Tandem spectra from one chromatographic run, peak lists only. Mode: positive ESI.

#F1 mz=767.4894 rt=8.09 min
184.0517 (5)
339.1816 (30)
340.1873 (8)
451.2748 (37)
452.2769 (12)
541.3737 (5)
749.4783 (23)
750.4807 (14)
765.4741 (9)
767.4888 (100)

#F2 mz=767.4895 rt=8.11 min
184.0511 (6)
338.1825 (4)
339.1828 (39)
340.1841 (11)
451.2770 (35)
452.2761 (11)
749.4776 (19)
750.4904 (11)
765.4564 (8)
767.4893 (100)

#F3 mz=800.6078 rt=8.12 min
104.0761 (20)
132.0757 (8)
184.0516 (14)
361.2675 (3)
467.2608 (3)
797.4781 (3)
797.5152 (4)
798.5323 (2)
798.5911 (3)
800.6088 (100)

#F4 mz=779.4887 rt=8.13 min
353.1979 (22)
354.2032 (5)
365.1979 (4)
449.2610 (55)
450.2630 (17)
451.2661 (4)
638.3861 (5)
696.4243 (3)
775.5850 (4)
779.4881 (100)

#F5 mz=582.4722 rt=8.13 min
84.9946 (28)
121.0735 (10)
123.0877 (10)
147.0909 (11)
157.0761 (15)
173.1110 (12)
183.0941 (11)
199.1262 (11)
267.1433 (18)
582.4731 (100)

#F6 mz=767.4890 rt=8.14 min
184.0525 (9)
339.1835 (29)
340.1836 (4)
451.2798 (28)
452.2803 (8)
749.4775 (19)
750.4846 (7)
764.5039 (4)
765.4571 (31)
767.4869 (100)

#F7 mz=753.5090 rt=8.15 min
184.0509 (28)
339.1840 (34)
340.1842 (27)
465.2564 (33)
467.2723 (88)
468.2756 (52)
749.4785 (16)
750.4794 (100)
751.4880 (99)
753.5096 (94)

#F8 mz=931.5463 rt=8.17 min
184.0526 (1)
334.2334 (1)
566.5450 (1)
655.3290 (3)
679.3329 (5)
680.3416 (3)
769.5028 (1)
872.5512 (1)
873.5394 (1)
931.5455 (100)

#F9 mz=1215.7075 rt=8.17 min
135.0906 (5)
354.2076 (4)
367.2600 (4)
765.4425 (4)
857.4872 (59)
858.4920 (34)
859.5195 (5)
981.5636 (7)
982.5591 (5)
1215.7096 (100)

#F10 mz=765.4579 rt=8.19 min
305.1954 (2)
339.1826 (6)
340.1847 (2)
451.2805 (5)
489.2408 (16)
490.2444 (6)
517.2733 (11)
518.2761 (5)
749.4781 (3)
765.4583 (100)

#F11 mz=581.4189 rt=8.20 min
133.0744 (61)
145.0758 (51)
147.0917 (56)
157.0772 (54)
171.0952 (59)
173.1110 (56)
267.1440 (50)
305.1982 (60)
333.2338 (51)
581.4163 (100)

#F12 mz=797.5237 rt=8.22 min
104.0766 (23)
132.0741 (17)
133.0734 (22)
161.1086 (19)
184.0515 (33)
201.1433 (19)
333.2312 (100)
334.2339 (23)
359.2467 (18)
795.5079 (17)

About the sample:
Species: Sarcophyton glaucum
MS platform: maXis
Strain: S. glaucum clade F
Latitude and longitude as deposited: 7.27 N, 134.53 E
Method: C18 reverse phase, ESI positive, maXis
Material: soft coral crude extract
Extract: dichloromethane-methanol (1:1)
Setting: Short Drop-Off
Study: Sarcophyton coral samples from Palau
